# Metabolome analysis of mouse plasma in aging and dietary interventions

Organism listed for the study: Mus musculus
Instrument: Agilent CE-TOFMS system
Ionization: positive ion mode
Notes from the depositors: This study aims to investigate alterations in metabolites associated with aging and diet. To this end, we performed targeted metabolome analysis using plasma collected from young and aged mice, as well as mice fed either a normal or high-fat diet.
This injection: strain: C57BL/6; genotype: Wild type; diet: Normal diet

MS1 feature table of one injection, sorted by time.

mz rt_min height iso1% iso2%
311.260 26.54 4.2e3 31 -
385.290 26.54 2.4e3 - -
66.775 26.55 4.1e3 - -
64.018 26.55 3.0e3 - -
66.992 26.57 3.2e3 - -
297.245 26.57 2.7e3 - -
66.033 26.60 8.2e3 - -
116.996 26.60 4.7e3 - -
66.889 26.60 3.2e3 - -
182.032 26.60 3.2e3 - -
125.043 26.60 2.3e3 - -
93.053 26.63 3.6e3 - -
66.474 26.64 5.3e3 - -
251.073 26.68 2.9e3 - -
297.238 26.68 2.3e3 - -
162.990 26.70 3.6e3 - -
101.009 26.70 2.5e3 - -
182.038 26.71 2.9e3 - -
97.173 26.72 3.6e3 - -
67.025 26.75 3.1e3 - -
311.254 26.77 4.6e3 - -
129.029 26.78 1.1e4 - -
67.370 26.78 2.5e3 - -
66.160 26.80 1.2e4 - -
66.296 26.80 6.8e3 - -
64.019 26.82 2.6e3 - -
253.215 26.82 2.3e3 - -
83.149 26.83 2.8e3 - -
182.038 26.83 2.6e3 - -
297.245 26.84 2.5e3 - -
162.995 26.85 3.5e3 - -
68.997 26.87 5.8e3 - -
101.012 26.88 2.6e3 - -
65.818 26.89 1.2e4 - -
65.991 26.92 9.1e3 - -
66.804 26.92 3.6e3 - -
182.033 26.92 3.2e3 - -
116.996 26.93 5.0e3 - -
67.484 26.93 2.3e3 - -
66.408 26.94 5.8e3 - -
